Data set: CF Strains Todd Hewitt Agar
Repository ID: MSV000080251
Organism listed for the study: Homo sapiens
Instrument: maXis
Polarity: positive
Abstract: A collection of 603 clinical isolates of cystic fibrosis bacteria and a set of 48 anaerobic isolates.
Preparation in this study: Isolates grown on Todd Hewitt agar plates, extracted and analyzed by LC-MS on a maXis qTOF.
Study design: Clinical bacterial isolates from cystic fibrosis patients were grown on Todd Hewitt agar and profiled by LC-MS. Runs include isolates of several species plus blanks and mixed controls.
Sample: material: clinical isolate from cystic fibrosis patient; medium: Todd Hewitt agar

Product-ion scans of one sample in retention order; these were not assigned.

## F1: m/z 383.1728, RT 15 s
176.094 | 86
177.049 | 106
187.141 | 86
194.051 | 80
195.106 | 83
203.081 | 999
204.087 | 101
214.038 | 70
257.143 | 62
270.233 | 75

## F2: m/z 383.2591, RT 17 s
110.113 | 141
134.068 | 82
136.099 | 71
140.122 | 108
159.109 | 63
191.151 | 77
203.129 | 999
204.133 | 101
214.088 | 63
253.220 | 65

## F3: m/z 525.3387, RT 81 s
116.074 | 189
147.110 | 226
157.137 | 201
226.153 | 210
244.124 | 181
244.164 | 999
256.130 | 171
326.163 | 201
341.089 | 179
341.220 | 963

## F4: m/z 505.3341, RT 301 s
86.095 | 73
119.050 | 80
173.132 | 84
203.046 | 74
292.165 | 84
391.210 | 77
409.202 | 80
414.274 | 102
484.211 | 80
505.333 | 999

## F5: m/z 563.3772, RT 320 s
115.090 | 149
129.102 | 135
153.065 | 139
183.153 | 121
234.119 | 141
283.167 | 137
425.141 | 127
472.391 | 119
473.239 | 133
563.375 | 999

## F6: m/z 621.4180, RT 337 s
140.067 | 68
172.085 | 77
189.081 | 72
255.155 | 69
424.166 | 69
447.878 | 69
504.253 | 72
561.833 | 66
612.663 | 93
621.419 | 999

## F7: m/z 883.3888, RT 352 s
297.138 | 155
303.095 | 175
379.062 | 148
428.208 | 160
453.190 | 999
454.191 | 270
454.270 | 189
455.196 | 282
772.996 | 148
773.073 | 148

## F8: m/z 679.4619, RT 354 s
167.024 | 101
189.026 | 103
232.119 | 98
247.016 | 97
348.981 | 106
523.131 | 116
562.149 | 112
585.230 | 103
587.484 | 103
679.463 | 999

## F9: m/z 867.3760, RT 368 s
198.089 | 37
267.110 | 39
276.169 | 42
437.192 | 248
438.193 | 43
452.070 | 45
452.137 | 45
453.167 | 999
454.170 | 327
455.171 | 115

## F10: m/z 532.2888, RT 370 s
105.071 | 50
116.069 | 49
118.087 | 50
119.086 | 433
120.088 | 66
135.080 | 83
437.194 | 999
437.269 | 71
438.197 | 680
439.204 | 143

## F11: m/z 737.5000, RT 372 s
120.083 | 78
133.105 | 73
155.059 | 105
163.983 | 69
164.006 | 69
437.191 | 555
437.264 | 76
601.062 | 70
722.497 | 69
737.500 | 999

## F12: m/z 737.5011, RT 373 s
131.008 | 79
164.983 | 80
208.964 | 90
371.955 | 79
417.060 | 79
437.193 | 521
439.218 | 80
528.181 | 101
710.297 | 84
737.500 | 999
